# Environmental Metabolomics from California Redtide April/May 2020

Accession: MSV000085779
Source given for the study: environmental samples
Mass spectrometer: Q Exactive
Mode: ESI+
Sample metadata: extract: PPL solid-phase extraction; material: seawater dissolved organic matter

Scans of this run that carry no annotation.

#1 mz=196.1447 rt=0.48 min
{83.9304, 22}|{85.9460, 21}|{102.9487, 21}|{103.9564, 20}|{113.9640, 13}|{118.9434, 16}|{119.9512, 36}|{125.9644, 33}|{126.9722, 52}|{131.9511, 42}|{140.9513, 18}|{142.9671, 10}|{144.9826, 19}|{149.9616, 100}|{154.9670, 11}|{167.9722, 23}|{172.9774, 72}|{196.1454, 29}

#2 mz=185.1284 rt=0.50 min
{75.9460, 4}|{84.9602, 6}|{92.9487, 5}|{98.9617, 15}|{99.9696, 7}|{102.9567, 5}|{113.9640, 16}|{114.9566, 70}|{115.9641, 53}|{116.9721, 69}|{117.9799, 100}|{131.9743, 5}|{132.9669, 36}|{133.9743, 14}|{139.9878, 15}|{143.9583, 9}|{150.9773, 6}|{161.9694, 44}

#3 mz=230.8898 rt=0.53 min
{84.0816, 11}|{84.9603, 100}|{86.0971, 12}|{100.0249, 10}|{102.9708, 20}|{128.0194, 28}|{174.9000, 23}|{174.9378, 29}|{185.0298, 35}|{190.9898, 11}|{192.9108, 96}|{192.9482, 31}|{202.9330, 16}|{207.9654, 11}|{208.0452, 19}|{208.0825, 10}|{210.9213, 48}|{220.9056, 23}

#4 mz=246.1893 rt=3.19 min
{84.0814, 4}|{85.0290, 4}|{86.0970, 100}|{87.1002, 62}|{120.0810, 5}|{129.1024, 4}|{132.1020, 5}|{133.1055, 4}|{200.1839, 5}|{246.1890, 12}

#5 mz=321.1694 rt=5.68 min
{81.0705, 37}|{86.0970, 39}|{95.0496, 36}|{105.0703, 44}|{109.0652, 61}|{119.0858, 41}|{121.0650, 36}|{145.1012, 40}|{147.0804, 35}|{157.1011, 37}|{161.0961, 40}|{173.0961, 35}|{243.1380, 35}|{257.1538, 64}|{261.1471, 43}|{285.1488, 58}|{303.1236, 42}|{303.1592, 100}

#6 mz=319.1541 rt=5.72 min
{95.0497, 15}|{105.0702, 15}|{107.0857, 16}|{119.0858, 16}|{145.1011, 14}|{157.1012, 14}|{161.0960, 20}|{213.1273, 15}|{217.0857, 18}|{241.1214, 14}|{255.1378, 19}|{259.1068, 15}|{259.1333, 29}|{273.1490, 17}|{277.1432, 31}|{283.1328, 15}|{301.1445, 31}|{319.1532, 100}

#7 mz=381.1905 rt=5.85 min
{83.0862, 11}|{107.0859, 11}|{137.0598, 10}|{149.0596, 11}|{191.0702, 31}|{219.1002, 11}|{257.1537, 11}|{259.1330, 13}|{261.1122, 10}|{261.1484, 17}|{285.1482, 16}|{287.1277, 22}|{299.1640, 12}|{303.1589, 86}|{327.1585, 15}|{345.1695, 100}|{363.1801, 43}|{381.1948, 53}

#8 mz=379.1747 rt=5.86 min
{81.0705, 13}|{86.0970, 21}|{93.0704, 13}|{95.0497, 15}|{105.0703, 13}|{107.0859, 13}|{109.0651, 16}|{119.0859, 12}|{121.0650, 13}|{135.0806, 16}|{147.0806, 13}|{269.1538, 14}|{291.1332, 16}|{297.1487, 15}|{315.1591, 18}|{343.1544, 25}|{361.1653, 28}|{379.1736, 100}

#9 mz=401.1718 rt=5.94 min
{86.0970, 55}|{101.0601, 52}|{129.0549, 49}|{133.1012, 46}|{145.1013, 58}|{149.0598, 78}|{157.1010, 75}|{181.1221, 64}|{182.1257, 62}|{203.1066, 51}|{249.0675, 46}|{263.0833, 95}|{265.1594, 49}|{269.1537, 65}|{283.1695, 49}|{311.1640, 79}|{329.1739, 46}|{365.1522, 100}

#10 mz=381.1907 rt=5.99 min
{81.0705, 17}|{86.0970, 20}|{107.0859, 21}|{109.0652, 20}|{119.0858, 18}|{145.1013, 17}|{149.0598, 17}|{151.0754, 17}|{191.0701, 32}|{261.1484, 20}|{285.1490, 21}|{287.1279, 20}|{299.1643, 23}|{303.1590, 73}|{322.1890, 37}|{327.1588, 26}|{345.1692, 100}|{363.1810, 48}

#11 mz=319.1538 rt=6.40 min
{81.0705, 16}|{86.0970, 15}|{93.0703, 14}|{95.0497, 13}|{105.0703, 15}|{107.0859, 15}|{109.0651, 14}|{146.1176, 15}|{147.0806, 13}|{217.0860, 16}|{241.1218, 14}|{255.1378, 14}|{259.1335, 19}|{273.1490, 17}|{277.1431, 36}|{283.1336, 13}|{301.1441, 29}|{319.1529, 100}

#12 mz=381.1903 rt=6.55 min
{93.0705, 26}|{95.0496, 35}|{109.0652, 36}|{119.0858, 27}|{121.1016, 26}|{149.0961, 35}|{179.1066, 42}|{285.1488, 34}|{287.1280, 58}|{299.1646, 31}|{303.1586, 48}|{305.1383, 61}|{317.1750, 43}|{327.1587, 42}|{345.1692, 100}|{346.1732, 32}|{363.1808, 63}|{381.1884, 100}

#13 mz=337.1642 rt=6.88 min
{81.0705, 33}|{93.0704, 31}|{105.0703, 29}|{107.0859, 33}|{109.0651, 35}|{119.0857, 28}|{135.0806, 29}|{145.1013, 32}|{255.1376, 29}|{259.1331, 39}|{273.1488, 50}|{277.1430, 48}|{301.1435, 61}|{302.1465, 49}|{319.1540, 64}|{319.1904, 29}|{320.1573, 51}|{337.1625, 100}

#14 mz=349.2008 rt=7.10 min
{81.0705, 38}|{93.0703, 40}|{95.0496, 32}|{105.0702, 43}|{107.0859, 38}|{109.0651, 44}|{119.0857, 39}|{121.0650, 33}|{121.1014, 35}|{131.0855, 34}|{135.0805, 32}|{149.0959, 35}|{157.1013, 35}|{173.0961, 32}|{313.1796, 37}|{331.1532, 43}|{331.1906, 54}|{349.1992, 100}

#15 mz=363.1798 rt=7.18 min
{109.0651, 20}|{173.0961, 22}|{189.0546, 25}|{191.0703, 37}|{201.0909, 22}|{219.1013, 41}|{257.1535, 18}|{259.1327, 27}|{261.1120, 34}|{271.0965, 27}|{285.1483, 37}|{287.1276, 56}|{299.1640, 33}|{303.1589, 67}|{309.1482, 18}|{327.1587, 38}|{345.1693, 100}|{363.1780, 74}

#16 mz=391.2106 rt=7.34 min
{79.0549, 6}|{81.0706, 8}|{91.0548, 7}|{93.0704, 7}|{95.0497, 7}|{95.0861, 6}|{105.0703, 6}|{107.0496, 6}|{107.0860, 7}|{109.0651, 9}|{131.0856, 7}|{135.0804, 6}|{145.1013, 6}|{149.0234, 88}|{167.0343, 7}|{355.1906, 6}|{373.2027, 10}|{391.2092, 100}

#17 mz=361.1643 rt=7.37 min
{81.0705, 22}|{91.0548, 29}|{93.0704, 22}|{95.0495, 18}|{105.0701, 19}|{107.0858, 20}|{109.0652, 24}|{111.0807, 19}|{121.0650, 19}|{135.0804, 18}|{157.1012, 19}|{165.0548, 42}|{207.0653, 27}|{269.1537, 19}|{325.1432, 23}|{343.1533, 35}|{343.1911, 19}|{361.1621, 100}

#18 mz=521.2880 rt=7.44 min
{81.0705, 54}|{95.0860, 70}|{107.0860, 55}|{109.1015, 66}|{119.0858, 100}|{133.1014, 71}|{143.0856, 55}|{145.1013, 55}|{147.0805, 73}|{161.0961, 55}|{189.0910, 76}|{189.1639, 61}|{201.0679, 93}|{207.1014, 63}|{207.1745, 63}|{243.1217, 59}|{279.0993, 60}|{413.2696, 53}

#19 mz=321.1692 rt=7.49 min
{81.0705, 19}|{93.0704, 17}|{95.0860, 17}|{105.0703, 17}|{107.0860, 17}|{109.0651, 26}|{119.0859, 18}|{131.0857, 15}|{133.1012, 16}|{145.1013, 16}|{159.1169, 19}|{257.1533, 16}|{275.1637, 14}|{285.1483, 17}|{303.1584, 32}|{303.1949, 15}|{304.0914, 16}|{321.1675, 100}

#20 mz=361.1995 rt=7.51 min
{91.0547, 11}|{93.0704, 12}|{105.0703, 9}|{109.0652, 12}|{119.0858, 11}|{121.0651, 10}|{131.0857, 10}|{135.0805, 11}|{145.1013, 12}|{157.1010, 11}|{161.0959, 10}|{173.0960, 13}|{269.1539, 10}|{325.1426, 13}|{329.1738, 13}|{343.1533, 16}|{343.1911, 12}|{361.1991, 100}

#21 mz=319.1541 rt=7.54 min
{81.0705, 24}|{83.0497, 24}|{93.0703, 21}|{95.0860, 22}|{101.0602, 30}|{105.0703, 23}|{107.0860, 25}|{109.0651, 28}|{119.0857, 23}|{123.0806, 23}|{145.1013, 20}|{151.0753, 27}|{175.1118, 19}|{259.1329, 21}|{301.1430, 37}|{301.1797, 36}|{302.0941, 22}|{319.1523, 100}

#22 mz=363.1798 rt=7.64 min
{81.0705, 30}|{93.0704, 29}|{109.0651, 34}|{119.0857, 28}|{121.0650, 31}|{149.0598, 100}|{161.0960, 42}|{173.0961, 28}|{191.0703, 40}|{239.1430, 27}|{267.1382, 34}|{281.1536, 51}|{285.1485, 58}|{299.1644, 52}|{309.1483, 54}|{327.1591, 87}|{345.1693, 88}|{363.1783, 86}

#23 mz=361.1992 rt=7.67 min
{81.0705, 8}|{91.0547, 8}|{93.0704, 10}|{95.0497, 8}|{105.0703, 10}|{109.0651, 9}|{119.0857, 9}|{121.0652, 8}|{131.0856, 8}|{135.0804, 7}|{145.1012, 8}|{149.0961, 9}|{159.0805, 8}|{173.0964, 9}|{325.1432, 10}|{343.1532, 11}|{343.1906, 9}|{361.1992, 100}

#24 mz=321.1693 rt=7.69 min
{79.0548, 29}|{81.0705, 46}|{91.0547, 28}|{93.0703, 32}|{95.0860, 30}|{105.0703, 33}|{107.0495, 46}|{107.0859, 32}|{109.0651, 56}|{119.0857, 38}|{131.0856, 41}|{133.1013, 28}|{145.1011, 31}|{159.1168, 51}|{173.0962, 31}|{175.1481, 28}|{303.1588, 53}|{321.1678, 100}

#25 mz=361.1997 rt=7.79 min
{79.0549, 10}|{81.0705, 11}|{91.0548, 10}|{93.0704, 11}|{95.0860, 9}|{105.0703, 12}|{107.0859, 10}|{109.0652, 12}|{119.0858, 12}|{131.0856, 12}|{145.1012, 10}|{157.1013, 11}|{269.1537, 10}|{325.1443, 9}|{329.1749, 9}|{343.1530, 11}|{343.1903, 11}|{361.1989, 100}

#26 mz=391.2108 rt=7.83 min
{79.0549, 9}|{81.0705, 10}|{91.0547, 9}|{93.0704, 9}|{95.0496, 9}|{105.0702, 10}|{107.0494, 8}|{107.0859, 9}|{109.0652, 13}|{119.0857, 9}|{121.0650, 8}|{131.0857, 8}|{133.1013, 8}|{147.0804, 8}|{149.0234, 100}|{167.0339, 8}|{373.1999, 14}|{391.2092, 52}

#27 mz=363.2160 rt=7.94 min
{81.0705, 36}|{91.0547, 29}|{93.0704, 29}|{101.0601, 28}|{105.0702, 31}|{109.0651, 33}|{117.0701, 26}|{119.0857, 44}|{129.0548, 29}|{131.0856, 29}|{145.0648, 25}|{147.0804, 33}|{159.0804, 27}|{161.0960, 25}|{201.1273, 28}|{327.1582, 32}|{345.1692, 45}|{363.2145, 100}

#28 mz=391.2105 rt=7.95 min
{79.0549, 8}|{81.0705, 12}|{91.0547, 10}|{93.0704, 11}|{95.0496, 8}|{105.0702, 10}|{107.0495, 8}|{107.0858, 9}|{109.0651, 11}|{119.0856, 9}|{131.0856, 8}|{145.1013, 8}|{147.0806, 8}|{149.0234, 100}|{167.0339, 8}|{257.1171, 24}|{373.2000, 9}|{391.2091, 77}

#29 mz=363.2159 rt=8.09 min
{81.0705, 31}|{91.0547, 26}|{93.0704, 28}|{95.0860, 23}|{105.0702, 30}|{109.0651, 40}|{117.0702, 21}|{119.0857, 31}|{129.0548, 24}|{131.0856, 26}|{133.1013, 22}|{135.0805, 21}|{147.0806, 25}|{161.0961, 21}|{303.1591, 25}|{327.1585, 29}|{345.1692, 49}|{363.2146, 100}

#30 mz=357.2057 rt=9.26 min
{79.0548, 27}|{81.0705, 26}|{91.0547, 31}|{93.0703, 33}|{95.0860, 25}|{105.0702, 31}|{107.0495, 23}|{107.0859, 25}|{109.0651, 29}|{117.0701, 28}|{119.0858, 25}|{129.0700, 24}|{131.0856, 28}|{135.0804, 22}|{145.1012, 24}|{157.1011, 22}|{339.1957, 35}|{357.2048, 100}
